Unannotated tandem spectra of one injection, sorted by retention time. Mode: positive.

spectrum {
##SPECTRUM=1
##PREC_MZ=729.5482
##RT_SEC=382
(108.0810 7);
(137.1062 6);
(157.1199 6);
(166.1274 9);
(175.1342 8);
(215.1505 9);
(217.1755 7);
(647.4766 8);
(685.4380 25);
(686.4368 27);
(687.4390 7);
(727.4662 7);
(727.8085 10);
(729.5496 100)
}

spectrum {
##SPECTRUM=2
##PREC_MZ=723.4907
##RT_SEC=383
(117.0885 15);
(175.1315 15);
(383.1398 13);
(439.2022 11);
(495.2679 28);
(551.3271 44);
(552.3226 12);
(607.3928 43);
(608.3942 23);
(663.4544 100);
(664.4581 54);
(665.4594 9);
(685.4348 41);
(686.4336 9)
}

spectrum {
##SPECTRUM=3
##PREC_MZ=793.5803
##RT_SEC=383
(99.0733 32);
(101.0934 32);
(108.0818 73);
(117.0881 83);
(137.1040 39);
(175.1328 89);
(204.1538 49);
(233.1743 100);
(262.1950 39);
(291.2179 42);
(349.2568 33);
(425.3078 42);
(789.5995 46);
(790.5911 44)
}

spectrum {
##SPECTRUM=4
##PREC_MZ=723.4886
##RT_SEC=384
(233.1757 6);
(383.1392 6);
(439.2025 10);
(495.2679 29);
(496.2682 9);
(551.3314 33);
(552.3361 12);
(607.3923 41);
(608.3918 17);
(663.4540 100);
(664.4565 45);
(665.4627 8);
(685.4371 22);
(686.4369 6)
}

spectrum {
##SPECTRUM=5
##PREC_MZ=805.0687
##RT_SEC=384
(115.0735 28);
(117.0878 92);
(157.0998 34);
(157.1222 48);
(175.1330 45);
(186.1239 46);
(215.1448 76);
(233.1731 36);
(244.1656 53);
(273.1871 35);
(795.5441 31);
(801.5676 100);
(802.5735 36);
(803.5599 24)
}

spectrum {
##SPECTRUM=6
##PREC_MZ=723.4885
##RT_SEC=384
(383.1440 5);
(439.2059 10);
(495.2685 19);
(496.2688 8);
(551.3293 41);
(552.3318 10);
(607.3911 47);
(608.3954 19);
(609.3947 5);
(663.4527 100);
(664.4572 47);
(665.4589 12);
(685.4366 23);
(686.4381 9)
}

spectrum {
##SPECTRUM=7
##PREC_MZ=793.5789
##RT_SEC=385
(101.0936 22);
(108.0823 47);
(115.0704 25);
(117.0889 61);
(137.1040 70);
(157.1194 39);
(166.1300 20);
(175.1307 100);
(204.1539 38);
(233.1748 52);
(262.1929 38);
(291.2194 44);
(349.2653 25);
(425.3105 23)
}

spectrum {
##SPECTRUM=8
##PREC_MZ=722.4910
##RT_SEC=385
(383.1404 5);
(439.2065 10);
(495.2669 22);
(496.2699 6);
(551.3287 27);
(552.3313 9);
(607.3907 38);
(608.3969 16);
(609.3965 3);
(663.4536 100);
(664.4566 49);
(665.4622 9);
(685.4385 15);
(686.4388 4)
}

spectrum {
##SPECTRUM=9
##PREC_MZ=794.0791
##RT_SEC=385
(99.0752 28);
(101.0943 23);
(108.0844 57);
(117.0864 77);
(137.1039 40);
(157.1195 35);
(166.1248 43);
(175.1325 100);
(204.1530 68);
(233.1751 98);
(262.1987 40);
(291.2169 35);
(790.0090 33);
(791.1900 23)
}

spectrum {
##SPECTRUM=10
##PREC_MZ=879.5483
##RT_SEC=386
(217.1041 100);
(218.1082 8);
(875.6452 19);
(876.6432 15);
(877.6545 6)
}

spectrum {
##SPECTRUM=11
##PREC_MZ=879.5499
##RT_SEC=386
(217.1046 100);
(218.1085 9);
(875.6362 20);
(876.6470 20);
(877.6421 7)
}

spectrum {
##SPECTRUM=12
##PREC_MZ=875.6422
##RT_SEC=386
(217.1040 100);
(822.5649 4);
(875.6460 59)
}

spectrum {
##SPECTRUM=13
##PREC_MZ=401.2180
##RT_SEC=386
(101.0925 10);
(117.9600 12);
(135.0828 10);
(298.6745 10);
(299.1614 11);
(316.9824 10);
(328.9804 9);
(352.6792 100);
(353.1767 25);
(353.6792 33);
(354.1793 16);
(370.9959 10);
(399.3050 75);
(399.3641 11)
}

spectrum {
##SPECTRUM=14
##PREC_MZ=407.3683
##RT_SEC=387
(109.0974 10);
(133.0980 10);
(149.1282 11);
(151.0922 8);
(161.1316 12);
(179.0661 8);
(191.1814 8);
(203.1774 40);
(217.1946 21);
(256.2024 11);
(269.2266 8);
(309.1830 8);
(405.1755 14);
(407.3710 100)
}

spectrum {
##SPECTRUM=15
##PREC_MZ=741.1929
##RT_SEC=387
(175.1315 19);
(239.0915 19);
(299.0623 100);
(300.0577 21);
(341.0201 19);
(355.0719 22);
(359.0291 38);
(415.0308 20);
(430.0874 25);
(431.0932 19);
(438.2883 21);
(503.1072 49);
(504.1109 18);
(739.5727 33)
}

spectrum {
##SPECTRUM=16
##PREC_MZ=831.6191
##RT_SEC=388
(117.0868 5);
(144.0749 5);
(157.1209 7);
(159.1353 5);
(166.0935 5);
(173.0737 13);
(175.1314 6);
(217.1872 6);
(233.1713 5);
(331.2298 5);
(737.4833 7);
(829.0432 5);
(829.6004 5);
(831.6144 100)
}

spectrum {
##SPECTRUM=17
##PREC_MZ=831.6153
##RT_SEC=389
(117.0882 9);
(137.1063 4);
(157.1228 6);
(166.0923 5);
(166.1288 5);
(173.0783 9);
(175.1305 9);
(178.1242 4);
(186.1201 7);
(244.1640 6);
(291.2164 6);
(829.5651 7);
(829.6324 4);
(831.6184 100)
}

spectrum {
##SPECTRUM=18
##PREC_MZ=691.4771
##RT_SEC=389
(117.0881 23);
(124.0835 9);
(133.0848 12);
(175.1289 13);
(207.1456 16);
(233.1737 14);
(233.2083 10);
(291.2117 11);
(687.4470 23);
(687.8054 37);
(688.4652 25);
(689.5110 18);
(689.6224 10);
(691.4792 100)
}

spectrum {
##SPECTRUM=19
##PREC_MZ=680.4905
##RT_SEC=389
(87.0774 11);
(101.0932 17);
(117.0892 16);
(159.1378 21);
(175.1332 10);
(207.1460 9);
(247.8322 10);
(337.1061 46);
(365.1367 100);
(366.1436 34);
(409.2668 13);
(467.3170 10);
(496.3281 14);
(505.3286 9)
}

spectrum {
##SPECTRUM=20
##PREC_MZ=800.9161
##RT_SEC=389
(87.0417 18);
(108.0830 44);
(115.0746 40);
(117.0871 100);
(137.1046 26);
(159.1380 36);
(166.1284 26);
(175.1324 86);
(204.1508 19);
(207.1422 20);
(233.1738 61);
(262.7058 18);
(273.2070 17);
(349.2596 40)
}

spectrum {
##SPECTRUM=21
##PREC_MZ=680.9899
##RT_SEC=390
(81.0265 7);
(159.1358 21);
(175.1348 14);
(217.1783 12);
(233.1721 6);
(273.1807 6);
(337.1037 40);
(338.1047 9);
(365.1372 100);
(366.1443 22);
(409.2638 7);
(438.2913 14);
(458.3036 8);
(678.4690 7)
}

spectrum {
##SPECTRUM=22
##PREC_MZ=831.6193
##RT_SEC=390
(87.0385 9);
(89.0560 7);
(101.0932 19);
(157.1015 12);
(175.1314 10);
(217.1779 8);
(233.1779 9);
(331.2347 11);
(621.4241 10);
(795.5256 10);
(828.5829 8);
(828.7270 8);
(829.5453 8);
(831.6140 100)
}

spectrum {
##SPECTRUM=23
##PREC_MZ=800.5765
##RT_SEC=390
(99.0776 44);
(115.0724 42);
(117.0896 93);
(133.0839 26);
(137.1044 30);
(157.1176 18);
(166.1306 17);
(175.1306 100);
(233.1759 33);
(262.1959 25);
(291.2139 28);
(407.2931 19);
(631.4417 15);
(797.6578 30)
}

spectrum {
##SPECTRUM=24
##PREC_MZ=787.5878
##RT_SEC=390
(87.0371 10);
(115.0723 6);
(133.0810 6);
(217.1778 13);
(283.2642 6);
(307.2622 6);
(445.2368 7);
(447.2420 6);
(783.8629 8);
(784.1904 12);
(784.5671 7);
(785.2267 5);
(785.5128 9);
(787.5903 100)
}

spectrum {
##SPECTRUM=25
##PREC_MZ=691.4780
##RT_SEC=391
(89.0554 11);
(101.0928 16);
(115.0718 10);
(117.0883 16);
(159.1309 19);
(175.1331 15);
(207.1497 14);
(217.1811 17);
(233.1688 13);
(234.8423 10);
(687.1337 12);
(687.4668 10);
(688.1380 15);
(691.4802 100)
}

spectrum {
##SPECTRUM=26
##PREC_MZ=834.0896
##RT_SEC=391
(115.0715 12);
(117.0881 25);
(157.0999 25);
(173.0791 18);
(185.1188 12);
(186.1224 17);
(244.1690 12);
(273.1906 39);
(325.2311 15);
(331.2329 12);
(438.2948 12);
(503.3179 15);
(505.3270 12);
(831.6074 100)
}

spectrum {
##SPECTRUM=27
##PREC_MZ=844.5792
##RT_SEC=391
(115.0703 6);
(117.0869 7);
(185.1168 8);
(277.1429 6);
(505.3329 10);
(804.0577 6);
(822.2161 6);
(841.5699 13);
(841.9064 11);
(842.1063 11);
(842.2441 10);
(842.5936 19);
(842.6915 11);
(844.5785 100)
}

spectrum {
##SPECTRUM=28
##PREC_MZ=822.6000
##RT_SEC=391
(87.0381 38);
(99.0766 44);
(101.0916 50);
(108.0849 26);
(115.0719 51);
(117.0881 72);
(137.1053 44);
(166.1283 25);
(175.1323 100);
(195.1530 22);
(233.1746 65);
(262.1901 23);
(291.2180 43);
(820.5829 47)
}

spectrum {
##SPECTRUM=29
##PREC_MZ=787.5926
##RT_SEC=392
(159.1356 9);
(171.1324 5);
(175.1301 15);
(178.1273 5);
(215.1490 9);
(217.1790 7);
(365.1365 5);
(783.6181 6);
(783.8778 6);
(784.2128 10);
(784.5752 7);
(784.6310 8);
(785.6497 6);
(787.5917 100)
}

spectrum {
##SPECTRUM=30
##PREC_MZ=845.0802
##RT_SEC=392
(137.1033 4);
(175.1356 4);
(215.1369 4);
(244.1642 4);
(389.2523 5);
(429.6508 3);
(834.6015 5);
(840.9095 4);
(841.5873 10);
(841.9130 7);
(842.1137 15);
(842.5934 9);
(843.5749 27);
(845.0804 100)
}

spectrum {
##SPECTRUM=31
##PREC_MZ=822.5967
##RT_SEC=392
(99.0780 27);
(108.0829 61);
(115.0723 48);
(117.0894 84);
(137.1058 28);
(166.1297 33);
(175.1325 100);
(204.1553 29);
(233.1745 73);
(234.1781 28);
(262.1981 45);
(291.2192 68);
(820.5739 28);
(820.9307 32)
}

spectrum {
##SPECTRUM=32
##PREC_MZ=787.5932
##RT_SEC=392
(124.0836 9);
(157.1078 7);
(283.2675 9);
(337.1094 7);
(338.0980 8);
(694.4824 6);
(783.5369 8);
(783.6351 9);
(783.7335 7);
(783.8843 12);
(784.2095 18);
(784.6324 12);
(785.5777 9);
(787.5935 100)
}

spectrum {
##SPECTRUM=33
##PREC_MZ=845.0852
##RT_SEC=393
(186.1269 6);
(273.1866 4);
(309.1959 4);
(389.2488 4);
(447.3140 4);
(499.3748 4);
(563.3691 5);
(841.5844 5);
(841.9105 10);
(842.1132 9);
(842.5637 7);
(842.6089 12);
(843.5664 25);
(845.0788 100)
}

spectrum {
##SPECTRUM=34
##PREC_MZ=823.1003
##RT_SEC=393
(87.0420 43);
(115.0706 45);
(117.0889 81);
(137.1050 71);
(157.1211 48);
(159.1359 40);
(166.1273 52);
(175.1328 96);
(195.1483 46);
(204.1507 54);
(233.1756 100);
(291.2187 61);
(320.2368 34);
(349.2539 33)
}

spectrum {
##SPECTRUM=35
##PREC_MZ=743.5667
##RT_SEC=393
(117.0877 11);
(159.1329 10);
(167.1303 10);
(175.1306 11);
(233.1712 8);
(262.2464 22);
(300.2967 7);
(363.9147 8);
(544.5085 12);
(562.5132 14);
(563.5300 7);
(724.5731 17);
(725.5735 8);
(743.5667 100)
}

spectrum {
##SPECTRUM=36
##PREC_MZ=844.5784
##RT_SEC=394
(99.0767 3);
(101.0933 3);
(115.0728 2);
(117.0847 2);
(186.1202 6);
(244.1658 2);
(309.2803 4);
(563.3777 4);
(840.6749 3);
(841.5834 4);
(842.1078 8);
(842.5991 10);
(842.9164 4);
(844.5795 100)
}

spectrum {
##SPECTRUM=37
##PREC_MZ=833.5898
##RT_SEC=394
(117.0882 50);
(175.1327 68);
(186.1234 55);
(244.1659 52);
(273.1870 49);
(302.2032 31);
(447.3012 32);
(505.3350 31);
(563.3816 30);
(621.4178 34);
(679.4581 29);
(795.5463 36);
(829.5512 35);
(831.6107 100)
}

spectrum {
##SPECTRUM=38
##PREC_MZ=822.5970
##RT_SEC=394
(87.0413 16);
(101.0908 18);
(108.0827 21);
(115.0721 19);
(117.0879 67);
(137.1074 27);
(157.1207 27);
(166.1297 28);
(175.1298 62);
(204.1542 27);
(233.1740 100);
(262.1991 26);
(291.2269 25);
(349.2573 19)
}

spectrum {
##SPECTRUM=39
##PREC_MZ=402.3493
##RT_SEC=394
(117.9634 11);
(136.0492 12);
(163.0737 24);
(164.0749 17);
(171.1380 12);
(177.0889 25);
(327.0012 10);
(327.9626 10);
(347.9886 10);
(368.9899 13);
(378.0008 14);
(378.9966 11);
(400.3134 14);
(402.3517 100)
}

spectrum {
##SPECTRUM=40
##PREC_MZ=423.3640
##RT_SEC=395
(83.0834 10);
(121.0957 13);
(175.1417 13);
(180.9904 20);
(189.1332 10);
(198.9987 10);
(205.1853 10);
(217.1940 17);
(259.2070 12);
(293.1205 10);
(311.2798 11);
(359.9925 10);
(421.2197 24);
(423.3648 100)
}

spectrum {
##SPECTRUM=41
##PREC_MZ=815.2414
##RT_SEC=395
(117.0875 27);
(175.1301 38);
(215.1466 38);
(247.8310 25);
(291.2174 21);
(309.2793 23);
(409.2570 24);
(438.2805 28);
(447.2928 26);
(496.3277 35);
(554.3818 23);
(811.6236 55);
(812.6323 43);
(813.6385 100)
}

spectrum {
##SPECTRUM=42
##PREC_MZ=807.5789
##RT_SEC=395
(99.0766 46);
(108.0841 41);
(117.0887 100);
(137.1043 45);
(157.1209 44);
(166.1236 33);
(175.1306 41);
(215.1456 51);
(224.1709 41);
(233.1723 84);
(273.1887 38);
(447.2918 29);
(803.5682 29);
(803.6024 45)
}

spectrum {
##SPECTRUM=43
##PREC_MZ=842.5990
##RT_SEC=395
(99.0785 57);
(115.0739 68);
(117.0837 52);
(133.0863 62);
(159.1356 66);
(175.1321 100);
(217.1794 82);
(389.2507 54);
(505.3395 64);
(838.8835 61);
(839.5554 82);
(839.6620 61);
(839.8854 66);
(840.6549 71)
}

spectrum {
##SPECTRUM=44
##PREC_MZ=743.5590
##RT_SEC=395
(117.0904 11);
(118.0915 11);
(166.1259 8);
(171.1004 9);
(175.1325 8);
(233.1799 6);
(267.1725 6);
(349.2546 7);
(365.1969 7);
(740.2175 8);
(740.5800 11);
(741.2943 8);
(741.5748 12);
(743.5628 100)
}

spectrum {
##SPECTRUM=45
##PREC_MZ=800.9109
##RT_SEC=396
(87.0394 20);
(99.0760 24);
(101.0931 22);
(108.0813 33);
(115.0712 27);
(117.0869 100);
(137.1061 21);
(166.1262 34);
(175.1322 95);
(204.1537 24);
(233.1756 64);
(291.2193 40);
(349.2523 22);
(367.2697 16)
}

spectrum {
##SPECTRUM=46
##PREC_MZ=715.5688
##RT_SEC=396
(87.0754 5);
(89.0549 8);
(137.1019 6);
(157.0981 5);
(159.1342 14);
(178.1279 9);
(208.1485 6);
(214.1556 5);
(217.1628 6);
(411.3548 7);
(429.3320 5);
(655.8647 5);
(713.5270 7);
(715.5676 100)
}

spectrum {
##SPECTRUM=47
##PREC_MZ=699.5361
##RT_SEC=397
(87.0376 10);
(99.0497 7);
(99.0768 6);
(133.0954 7);
(159.1368 18);
(161.0481 7);
(161.1123 6);
(175.1332 11);
(264.8588 7);
(311.2963 7);
(350.2669 8);
(696.8287 7);
(697.5464 16);
(699.5380 100)
}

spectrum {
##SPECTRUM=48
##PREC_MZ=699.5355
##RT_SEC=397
(101.0937 9);
(115.0698 8);
(115.9596 8);
(117.0883 33);
(159.1365 30);
(167.1348 9);
(175.1341 8);
(217.1739 8);
(233.1803 6);
(655.3950 7);
(696.5699 7);
(697.5198 7);
(697.5605 6);
(699.5386 100)
}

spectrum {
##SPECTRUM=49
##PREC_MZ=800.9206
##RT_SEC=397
(99.0751 19);
(101.0930 29);
(108.0821 22);
(115.0734 27);
(117.0870 100);
(137.1061 27);
(166.1245 22);
(175.1324 84);
(233.1750 72);
(262.1941 18);
(291.2214 37);
(349.2608 12);
(407.2991 14);
(425.3109 14)
}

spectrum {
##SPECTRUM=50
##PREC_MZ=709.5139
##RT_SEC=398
(159.1366 14);
(171.1430 9);
(175.1335 10);
(207.1447 7);
(217.0816 8);
(294.2065 6);
(337.1081 7);
(365.1370 100);
(366.1369 20);
(705.9813 7);
(706.1393 8);
(706.4860 18);
(706.8200 26);
(707.4934 25)
}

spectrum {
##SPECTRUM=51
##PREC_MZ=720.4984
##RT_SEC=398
(117.0873 25);
(159.1383 22);
(175.1298 16);
(186.1234 13);
(217.1773 14);
(233.1810 14);
(253.1404 12);
(495.2640 13);
(551.3392 13);
(607.3851 45);
(663.4543 70);
(664.4645 26);
(717.5667 16);
(720.4975 100)
}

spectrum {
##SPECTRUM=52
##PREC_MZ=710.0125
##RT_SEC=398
(115.0745 6);
(117.0858 11);
(133.0859 7);
(179.1231 6);
(207.1487 11);
(217.1809 21);
(309.2808 6);
(365.1382 100);
(366.1384 28);
(371.2331 5);
(706.1516 7);
(706.4771 16);
(706.8081 8);
(707.5043 12)
}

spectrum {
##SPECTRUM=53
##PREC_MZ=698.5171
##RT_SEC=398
(81.0264 43);
(115.0741 53);
(117.0870 56);
(147.1134 43);
(159.1387 100);
(175.1332 38);
(185.1142 62);
(233.1745 39);
(276.8018 50);
(337.1093 35);
(371.2475 42);
(525.3483 54);
(695.5549 49);
(696.6401 61)
}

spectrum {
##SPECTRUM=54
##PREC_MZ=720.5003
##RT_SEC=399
(83.0813 8);
(87.0376 10);
(101.0920 11);
(117.0846 17);
(159.1373 17);
(209.0806 14);
(227.2109 10);
(495.2693 21);
(551.3348 31);
(607.3885 47);
(608.3857 26);
(663.4486 57);
(664.4496 20);
(720.4974 100)
}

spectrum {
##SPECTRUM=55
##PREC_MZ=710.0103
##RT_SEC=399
(101.0899 18);
(103.0747 15);
(159.1375 46);
(207.1476 29);
(208.1503 18);
(217.1783 68);
(233.1757 16);
(309.2738 22);
(365.1377 100);
(366.1435 25);
(706.1469 23);
(706.4825 39);
(706.8203 35);
(707.5128 30)
}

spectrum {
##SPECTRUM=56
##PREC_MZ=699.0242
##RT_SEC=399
(81.0264 39);
(89.0544 31);
(115.0719 33);
(117.0908 55);
(159.1345 100);
(175.1343 41);
(217.1780 36);
(273.1885 30);
(309.2840 25);
(337.0996 28);
(356.2878 26);
(371.2500 31);
(696.6051 30);
(696.9473 29)
}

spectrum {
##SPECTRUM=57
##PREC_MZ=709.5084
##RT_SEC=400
(159.1349 19);
(175.1315 24);
(178.1276 10);
(207.1493 15);
(217.1798 29);
(233.1758 10);
(236.1688 16);
(365.1374 100);
(366.1456 13);
(706.1497 42);
(706.4844 31);
(706.8157 21);
(707.1595 14);
(707.5047 21)
}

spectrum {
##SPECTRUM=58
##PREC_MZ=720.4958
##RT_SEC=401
(117.0890 13);
(159.1362 13);
(217.1828 9);
(265.1819 9);
(439.2004 10);
(495.2764 14);
(551.3354 16);
(607.3906 22);
(608.3996 15);
(663.4556 42);
(664.4573 12);
(717.5900 11);
(718.5253 12);
(720.5036 100)
}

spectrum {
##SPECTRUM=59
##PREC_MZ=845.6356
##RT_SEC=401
(137.1034 9);
(146.1068 6);
(159.1353 6);
(186.1244 8);
(217.1547 6);
(234.1727 6);
(395.3682 7);
(531.4113 7);
(841.5797 8);
(841.6417 10);
(842.2527 13);
(842.6661 13);
(843.6039 9);
(845.6348 100)
}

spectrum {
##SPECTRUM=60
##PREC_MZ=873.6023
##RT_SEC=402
(117.0895 8);
(175.1342 9);
(178.1242 8);
(447.3011 12);
(496.3334 9);
(503.3407 9);
(621.4222 7);
(822.5712 16);
(869.7010 9);
(870.1113 8);
(870.6700 11);
(871.6354 9);
(871.6792 10);
(873.5978 100)
}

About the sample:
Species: Homo sapiens
Mass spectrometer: maXis
Material: skin
Clinical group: healthy
Project: DrugMetabolism
